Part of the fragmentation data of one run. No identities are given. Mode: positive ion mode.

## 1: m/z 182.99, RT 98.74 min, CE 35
[123.02,3]
[138.89,1]
[141.83,100]
[159.70,1]
[164.95,1]
[182.90,2]

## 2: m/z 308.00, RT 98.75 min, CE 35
[174.89,2]
[179.60,2]
[201.95,14]
[207.99,4]
[208.89,3]
[222.93,1]
[238.01,1]
[239.97,1]
[243.96,59]
[244.97,7]
[262.03,1]
[265.88,47]
[266.97,4]
[279.89,100]
[280.88,3]
[284.90,1]
[287.54,1]
[289.91,11]
[291.00,2]
[298.73,1]
[307.94,86]

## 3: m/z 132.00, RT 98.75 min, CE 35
[71.90,1]
[84.07,1]
[85.89,9]
[86.95,1]
[87.88,1]
[89.93,1]
[103.95,1]
[108.97,1]
[111.18,2]
[113.97,2]
[123.05,1]
[131.78,100]

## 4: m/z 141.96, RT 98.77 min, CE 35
[97.80,26]
[113.84,2]
[121.55,2]
[123.93,2]
[133.10,1]
[141.75,100]

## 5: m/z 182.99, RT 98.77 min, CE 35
[122.98,3]
[138.96,1]
[141.82,100]
[164.92,1]
[182.89,2]

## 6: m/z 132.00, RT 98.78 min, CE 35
[85.94,8]
[87.92,1]
[111.13,2]
[113.88,2]
[131.83,100]

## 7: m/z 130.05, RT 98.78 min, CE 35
[83.90,21]
[101.92,1]
[109.52,1]
[111.94,1]
[129.80,100]

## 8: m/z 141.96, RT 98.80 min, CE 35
[97.81,29]
[113.89,2]
[121.51,2]
[123.93,2]
[141.79,100]

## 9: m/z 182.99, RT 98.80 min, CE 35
[122.95,3]
[138.85,1]
[141.77,100]
[164.94,1]
[182.85,2]

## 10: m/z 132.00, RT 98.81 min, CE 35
[85.90,7]
[87.94,1]
[89.96,1]
[111.32,2]
[113.88,2]
[131.83,100]

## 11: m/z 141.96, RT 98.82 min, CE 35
[97.83,24]
[99.93,1]
[113.82,2]
[121.45,2]
[123.89,1]
[132.98,1]
[141.81,100]

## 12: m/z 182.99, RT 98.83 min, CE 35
[123.00,4]
[138.96,1]
[141.77,100]
[159.72,1]
[164.99,2]
[182.81,3]

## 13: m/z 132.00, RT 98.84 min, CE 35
[85.88,7]
[87.92,1]
[89.93,1]
[111.30,1]
[113.92,2]
[131.89,100]

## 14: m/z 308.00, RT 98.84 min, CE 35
[174.93,2]
[180.14,1]
[201.88,15]
[207.98,5]
[208.96,6]
[215.69,1]
[222.97,2]
[243.95,55]
[245.12,10]
[261.47,1]
[263.04,1]
[265.87,45]
[267.03,7]
[273.06,1]
[279.90,100]
[280.84,2]
[287.42,2]
[289.99,10]
[291.01,2]
[298.66,1]
[307.92,98]

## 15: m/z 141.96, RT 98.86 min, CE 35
[97.82,24]
[113.84,2]
[121.54,2]
[123.90,2]
[141.85,100]

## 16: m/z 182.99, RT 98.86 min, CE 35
[123.00,4]
[138.86,1]
[141.77,100]
[159.80,1]
[164.93,2]
[182.91,2]

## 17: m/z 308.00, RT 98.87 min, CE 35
[174.78,6]
[179.84,2]
[201.80,19]
[207.98,5]
[208.92,6]
[222.82,3]
[239.96,1]
[243.94,52]
[244.99,9]
[248.48,2]
[261.96,2]
[262.94,1]
[265.89,48]
[266.96,5]
[271.56,1]
[272.37,2]
[279.94,100]
[280.92,2]
[289.06,2]
[290.06,8]
[291.00,2]
[307.94,95]

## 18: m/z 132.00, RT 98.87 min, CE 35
[83.94,1]
[85.87,8]
[86.93,1]
[87.83,1]
[89.95,1]
[103.94,1]
[113.95,2]
[115.02,1]
[131.81,100]

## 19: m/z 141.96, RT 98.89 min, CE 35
[97.83,21]
[113.84,2]
[121.39,1]
[123.91,1]
[141.85,100]

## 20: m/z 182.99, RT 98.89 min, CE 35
[123.02,3]
[138.97,1]
[141.87,100]
[164.98,1]
[182.85,1]

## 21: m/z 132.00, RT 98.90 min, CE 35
[85.88,9]
[89.94,1]
[110.97,1]
[111.61,1]
[113.87,3]
[131.84,100]

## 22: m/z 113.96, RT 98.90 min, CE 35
[67.89,1]
[71.86,1]
[85.90,4]
[93.20,17]
[93.94,1]
[95.79,2]
[96.92,1]
[100.07,1]
[102.16,4]
[104.44,1]
[113.73,100]

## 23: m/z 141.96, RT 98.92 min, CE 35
[97.77,23]
[113.83,2]
[121.41,2]
[123.95,1]
[132.98,1]
[141.79,100]

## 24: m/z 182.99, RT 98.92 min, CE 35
[123.03,3]
[138.92,1]
[141.87,100]
[164.92,1]
[182.94,2]

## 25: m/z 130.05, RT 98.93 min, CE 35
[83.84,25]
[101.98,1]
[111.94,1]
[129.84,100]

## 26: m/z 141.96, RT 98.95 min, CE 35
[97.83,24]
[113.86,2]
[121.41,2]
[124.00,2]
[141.83,100]

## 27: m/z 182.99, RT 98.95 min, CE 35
[122.97,4]
[138.79,1]
[141.79,100]
[164.89,1]
[182.85,2]

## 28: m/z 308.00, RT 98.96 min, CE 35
[105.87,2]
[174.97,2]
[179.53,1]
[180.20,2]
[201.93,11]
[207.87,4]
[209.01,4]
[222.95,2]
[237.98,2]
[239.90,1]
[243.93,55]
[244.90,7]
[262.06,3]
[265.85,40]
[266.84,5]
[272.84,1]
[279.92,100]
[280.86,2]
[287.17,1]
[289.92,10]
[290.91,2]
[307.84,91]

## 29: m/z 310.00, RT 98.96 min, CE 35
[113.96,4]
[174.77,2]
[201.90,6]
[203.85,11]
[208.06,3]
[209.02,2]
[209.97,2]
[211.05,2]
[224.79,1]
[239.96,2]
[243.91,17]
[245.06,5]
[245.97,35]
[247.00,4]
[263.97,3]
[267.85,44]
[268.96,11]
[281.98,100]
[291.33,2]
[292.03,8]
[292.96,1]
[309.89,87]

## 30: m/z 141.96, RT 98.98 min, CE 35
[97.88,26]
[113.81,2]
[121.35,3]
[123.99,2]
[141.78,100]

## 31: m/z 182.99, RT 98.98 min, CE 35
[122.94,4]
[138.83,2]
[141.81,100]
[159.65,1]
[164.91,2]
[182.81,2]

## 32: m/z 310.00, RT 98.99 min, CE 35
[113.85,2]
[175.06,2]
[176.78,2]
[179.91,2]
[201.92,4]
[203.93,9]
[208.09,3]
[209.00,2]
[209.93,2]
[224.94,2]
[243.99,15]
[245.85,36]
[247.00,6]
[251.96,1]
[263.95,4]
[265.06,2]
[267.82,41]
[269.00,6]
[281.91,100]
[292.05,10]
[292.98,1]
[309.87,87]

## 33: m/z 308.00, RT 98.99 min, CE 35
[174.87,2]
[180.09,2]
[201.86,14]
[208.12,5]
[208.93,5]
[223.04,2]
[237.87,1]
[239.87,1]
[243.96,56]
[245.02,7]
[261.89,2]
[262.95,1]
[264.00,2]
[265.83,43]
[266.99,5]
[272.09,1]
[279.93,100]
[281.03,4]
[284.61,2]
[289.89,10]
[290.94,4]
[307.94,98]

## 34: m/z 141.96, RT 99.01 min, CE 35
[97.83,22]
[99.89,1]
[113.89,1]
[121.51,2]
[123.89,2]
[141.80,100]

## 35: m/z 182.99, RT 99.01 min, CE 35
[122.98,3]
[138.91,1]
[141.93,100]
[164.93,2]
[182.91,2]

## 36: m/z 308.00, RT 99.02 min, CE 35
[174.77,3]
[201.93,18]
[208.06,4]
[208.98,5]
[215.91,2]
[223.05,1]
[240.15,1]
[243.90,52]
[245.05,8]
[262.06,1]
[265.77,51]
[266.91,6]
[272.18,1]
[272.97,1]
[279.91,100]
[284.93,1]
[287.99,1]
[289.31,2]
[290.08,8]
[291.05,5]
[298.52,2]
[307.91,98]

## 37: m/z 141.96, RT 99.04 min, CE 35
[97.81,23]
[113.91,2]
[121.48,2]
[123.94,2]
[141.81,100]

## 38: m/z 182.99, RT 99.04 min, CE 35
[123.02,3]
[138.88,1]
[141.74,100]
[164.85,2]
[182.85,2]

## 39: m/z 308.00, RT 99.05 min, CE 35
[174.97,3]
[179.96,1]
[201.92,13]
[208.04,3]
[208.96,2]
[243.91,54]
[245.02,6]
[249.95,2]
[261.84,2]
[265.82,46]
[266.93,6]
[278.07,1]
[279.90,100]
[280.97,2]
[290.02,9]
[290.92,3]
[307.91,81]

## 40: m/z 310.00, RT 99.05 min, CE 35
[113.88,4]
[174.89,1]
[176.99,2]
[201.81,4]
[203.89,11]
[208.10,2]
[209.06,2]
[211.23,1]
[239.85,1]
[243.95,16]
[245.95,39]
[247.02,6]
[250.87,2]
[263.80,3]
[265.17,2]
[267.86,45]
[268.96,10]
[274.27,1]
[281.89,100]
[291.87,7]
[293.02,1]
[309.86,91]

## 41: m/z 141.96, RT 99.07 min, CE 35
[97.90,29]
[99.93,1]
[113.88,2]
[121.44,2]
[123.96,2]
[132.95,1]
[141.79,100]

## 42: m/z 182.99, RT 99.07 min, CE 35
[123.01,4]
[138.97,1]
[141.75,100]
[159.63,1]
[164.86,2]
[182.90,3]

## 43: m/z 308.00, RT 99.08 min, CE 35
[174.90,3]
[179.87,2]
[201.93,17]
[208.02,2]
[209.02,4]
[215.97,1]
[222.83,1]
[243.91,55]
[245.01,7]
[261.97,2]
[263.10,1]
[265.85,35]
[266.92,6]
[271.94,1]
[272.89,2]
[279.94,100]
[280.88,2]
[284.86,2]
[289.99,14]
[290.90,3]
[307.88,86]

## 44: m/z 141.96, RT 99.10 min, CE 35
[97.89,29]
[113.82,3]
[121.54,2]
[123.89,2]
[132.90,1]
[141.79,100]

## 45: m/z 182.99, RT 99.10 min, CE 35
[122.94,4]
[138.92,1]
[141.78,100]
[159.65,1]
[164.96,2]
[182.86,2]

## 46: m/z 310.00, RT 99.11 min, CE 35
[114.02,3]
[176.93,1]
[180.00,2]
[181.92,1]
[201.88,6]
[203.94,8]
[208.12,2]
[209.13,2]
[209.92,2]
[243.92,19]
[245.82,41]
[246.85,4]
[252.02,1]
[263.97,5]
[267.85,42]
[269.02,10]
[279.96,1]
[281.87,100]
[282.91,2]
[291.36,2]
[292.08,7]
[309.91,89]

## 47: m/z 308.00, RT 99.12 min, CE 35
[164.05,1]
[174.88,4]
[179.95,2]
[201.92,13]
[208.03,5]
[208.96,3]
[222.95,2]
[235.49,1]
[237.88,2]
[243.89,58]
[244.98,9]
[261.86,2]
[263.07,2]
[265.81,48]
[266.97,5]
[272.13,2]
[279.84,100]
[281.05,3]
[287.58,1]
[289.97,10]
[290.98,2]
[307.92,94]

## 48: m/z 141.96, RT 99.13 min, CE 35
[97.92,27]
[99.89,1]
[113.85,2]
[121.46,2]
[123.87,2]
[141.75,100]

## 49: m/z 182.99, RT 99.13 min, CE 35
[123.01,4]
[138.90,2]
[141.79,100]
[159.77,1]
[164.99,2]
[182.87,2]

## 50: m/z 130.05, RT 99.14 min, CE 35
[83.83,27]
[101.90,1]
[112.00,1]
[129.84,100]

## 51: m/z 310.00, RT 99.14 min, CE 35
[113.85,3]
[176.88,2]
[201.92,4]
[203.86,10]
[208.01,3]
[209.00,3]
[209.91,1]
[211.00,1]
[244.04,17]
[245.84,40]
[246.96,5]
[249.85,2]
[252.12,2]
[264.02,5]
[267.81,41]
[268.98,9]
[281.85,100]
[282.83,1]
[292.04,8]
[293.15,2]
[309.91,74]

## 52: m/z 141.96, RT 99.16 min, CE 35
[97.82,28]
[113.79,3]
[121.48,2]
[123.91,2]
[141.83,100]

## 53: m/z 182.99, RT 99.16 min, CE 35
[122.96,4]
[138.83,2]
[141.76,100]
[159.66,1]
[164.93,2]
[182.88,2]

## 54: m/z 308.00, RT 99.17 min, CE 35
[137.00,1]
[174.98,3]
[179.24,1]
[180.05,2]
[201.86,16]
[207.92,5]
[208.90,4]
[222.83,2]
[237.95,2]
[243.93,49]
[244.97,9]
[262.17,2]
[263.99,1]
[265.89,45]
[266.95,6]
[272.07,1]
[279.89,100]
[281.05,4]
[289.95,9]
[290.90,2]
[307.94,100]

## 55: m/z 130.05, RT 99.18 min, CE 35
[73.89,1]
[83.82,23]
[101.99,1]
[109.86,1]
[111.92,1]
[112.85,1]
[129.78,100]

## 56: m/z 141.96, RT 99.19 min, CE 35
[97.81,27]
[99.96,1]
[113.92,2]
[121.40,2]
[123.96,2]
[141.78,100]

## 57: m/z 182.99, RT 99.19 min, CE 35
[123.03,4]
[138.89,1]
[141.77,100]
[159.71,1]
[164.89,2]
[182.89,2]

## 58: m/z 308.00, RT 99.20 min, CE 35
[174.84,3]
[201.90,16]
[208.11,4]
[209.01,5]
[223.05,1]
[233.80,1]
[237.99,1]
[243.96,52]
[244.95,12]
[262.05,2]
[263.13,2]
[265.88,41]
[266.95,5]
[279.94,100]
[281.02,4]
[284.81,2]
[289.19,2]
[290.04,9]
[290.93,2]
[307.90,92]

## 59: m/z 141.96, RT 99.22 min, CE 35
[97.78,27]
[99.90,1]
[113.91,2]
[121.48,2]
[123.87,3]
[132.83,1]
[141.79,100]

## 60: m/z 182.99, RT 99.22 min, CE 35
[122.97,5]
[138.96,1]
[141.76,100]
[159.81,1]
[164.85,2]
[182.87,2]

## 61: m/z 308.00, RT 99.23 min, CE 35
[174.95,3]
[180.02,2]
[201.98,16]
[208.09,4]
[209.05,5]
[222.87,1]
[243.93,53]
[245.02,7]
[248.11,1]
[249.03,1]
[262.16,2]
[265.83,39]
[266.97,5]
[271.98,2]
[273.02,2]
[279.90,100]
[280.97,2]
[289.84,9]
[291.08,3]
[307.94,95]

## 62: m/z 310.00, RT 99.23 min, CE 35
[113.90,4]
[177.00,1]
[180.07,1]
[201.88,5]
[203.89,10]
[208.04,2]
[209.05,2]
[210.17,1]
[210.91,1]
[224.94,1]
[243.92,17]
[245.00,3]
[245.94,33]
[247.05,3]
[251.93,1]
[264.01,3]
[267.81,38]
[268.83,8]
[281.87,100]
[291.40,3]
[292.10,7]
[309.88,87]

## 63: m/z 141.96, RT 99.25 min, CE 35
[95.96,1]
[97.87,23]
[113.80,2]
[121.46,2]
[123.92,2]
[141.77,100]

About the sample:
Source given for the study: Solanum lycopersicum
Instrument: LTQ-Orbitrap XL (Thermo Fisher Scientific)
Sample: dev stage: stage 4 fruit; isolate: KTP001; tissue: fruit; organism: Solanum lycopersicum
Study: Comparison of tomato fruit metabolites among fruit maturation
